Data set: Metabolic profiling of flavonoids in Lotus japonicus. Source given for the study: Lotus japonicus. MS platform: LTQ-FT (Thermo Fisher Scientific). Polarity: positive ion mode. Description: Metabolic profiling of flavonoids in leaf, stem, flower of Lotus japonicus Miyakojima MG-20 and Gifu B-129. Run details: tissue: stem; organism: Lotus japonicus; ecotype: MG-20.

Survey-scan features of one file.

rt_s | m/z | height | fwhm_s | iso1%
3289 | 611.2748 | 4.8e3 | 39 | -
3289 | 813.9704 | 3.6e3 | 19 | -
3289 | 405.9572 | 3.6e3 | 19 | -
3291 | 861.9834 | 9.0e3 | 36 | -
3291 | 855.9936 | 4.2e3 | 37 | -
3295 | 1101.6308 | 1.2e4 | 48 | -
3295 | 812.9234 | 7.1e3 | 15 | -
3295 | 1163.6630 | 6.6e3 | 81 | -
3295 | 367.8986 | 4.8e3 | 28 | -
3300 | 569.8277 | 2.9e3 | 30 | -
3304 | 843.3783 | 1.8e4 | 61 | -
3304 | 367.2398 | 4.8e3 | 30 | -
3307 | 1361.6952 | 6.6e3 | 89 | -
3307 | 410.4894 | 4.8e3 | 41 | -
3311 | 407.9995 | 4.2e3 | 42 | -
3311 | 1101.5660 | 2.8e3 | 33 | -
3314 | 1087.6788 | 1.1e4 | 58 | -
3314 | 855.4897 | 1.0e4 | 77 | -
3314 | 1166.6186 | 1.0e4 | 18 | -
3314 | 674.1303 | 9.5e3 | 132 | -
3314 | 408.9945 | 8.1e3 | 17 | -
3314 | 482.9813 | 6.9e3 | 34 | -
3314 | 406.4909 | 5.5e3 | 54 | -
3314 | 271.6657 | 4.7e3 | 38 | -
3316 | 613.3207 | 2.4e4 | 97 | -
3316 | 551.8572 | 8.9e3 | 38 | -
3316 | 811.8951 | 7.3e3 | 73 | -
3316 | 275.4239 | 5.4e3 | 81 | -
3316 | 272.3312 | 5.0e3 | 16 | -
3316 | 1102.7574 | 4.5e3 | 16 | -
3316 | 410.4904 | 4.3e3 | 72 | -
3316 | 680.8838 | 4.1e3 | 38 | -
3319 | 478.9863 | 1.2e4 | 62 | -
3319 | 203.0954 | 7.1e3 | 63 | 45
3319 | 820.9563 | 6.5e3 | 66 | -
3319 | 821.4045 | 6.3e3 | 64 | 78
3319 | 408.9876 | 4.3e3 | 26 | -
3319 | 406.9976 | 3.5e3 | 56 | -
3321 | 272.3309 | 4.1e3 | 65 | -
3327 | 540.6122 | 1.7e4 | 68 | -
3327 | 1105.7068 | 9.5e3 | 69 | -
3327 | 907.9139 | 6.7e3 | 17 | -
3327 | 854.9664 | 3.6e3 | 25 | -
3329 | 818.4109 | 2.7e4 | 17 | 30
3329 | 405.7096 | 1.4e4 | 38 | -
3329 | 1126.6864 | 1.1e4 | 37 | -
3329 | 613.8228 | 1.1e4 | 50 | -
3329 | 672.1325 | 8.8e3 | 77 | -
3329 | 1104.6612 | 8.3e3 | 9 | -
3329 | 405.7125 | 8.1e3 | 20 | -
3329 | 1132.6503 | 7.9e3 | 22 | -
3329 | 270.3043 | 7.8e3 | 22 | -
3329 | 408.9949 | 7.5e3 | 22 | -
3329 | 1360.6910 | 7.4e3 | 17 | -
3329 | 367.5682 | 7.2e3 | 43 | -
3329 | 820.9950 | 7.0e3 | 55 | -
3329 | 550.8676 | 6.0e3 | 26 | -
3329 | 271.6614 | 5.2e3 | 72 | -
3329 | 818.9410 | 5.2e3 | 30 | -
3329 | 407.5045 | 4.1e3 | 22 | -
3333 | 311.9947 | 1.3e4 | 34 | -
3333 | 609.2586 | 1.0e4 | 60 | -
3333 | 407.9963 | 8.7e3 | 80 | -
3333 | 905.9166 | 8.6e3 | 51 | -
3333 | 275.4244 | 7.1e3 | 40 | -
3333 | 406.4989 | 6.3e3 | 20 | -
3333 | 842.3510 | 5.6e3 | 19 | -
3333 | 814.9486 | 5.2e3 | 34 | -
3333 | 562.3471 | 5.0e3 | 27 | -
3336 | 1102.1874 | 3.5e3 | 38 | -
3339 | 559.3618 | 9.7e3 | 192 | -
3339 | 1225.6363 | 8.1e3 | 34 | -
3341 | 859.9854 | 8.3e3 | 83 | -
3341 | 1030.3913 | 6.9e3 | 37 | -
3345 | 1133.1519 | 8.4e3 | 24 | 82
3345 | 842.8500 | 4.0e3 | 39 | -
3345 | 612.8052 | 3.3e3 | 28 | -
3348 | 367.2297 | 9.6e3 | 80 | 87
3348 | 855.4673 | 6.4e3 | 35 | -
3348 | 272.3304 | 5.1e3 | 34 | -
3348 | 407.9906 | 4.6e3 | 44 | -
3348 | 559.8542 | 4.6e3 | 20 | -
3351 | 1224.6273 | 9.2e3 | 32 | -
3351 | 409.9930 | 7.3e3 | 37 | -
3351 | 272.3313 | 5.7e3 | 33 | -
3351 | 275.6749 | 5.1e3 | 20 | -
3361 | 1030.8853 | 6.3e3 | 23 | -
3365 | 270.3082 | 5.1e3 | 33 | -
3371 | 818.9986 | 9.5e3 | 20 | -
3375 | 551.3363 | 7.6e3 | 23 | -
3378 | 821.9066 | 5.8e3 | 13 | -
3378 | 1125.6366 | 5.2e3 | 73 | -
3381 | 1101.5229 | 1.1e4 | 25 | -
3385 | 1101.8583 | 7.8e3 | 14 | -
3388 | 811.8924 | 5.1e3 | 19 | -
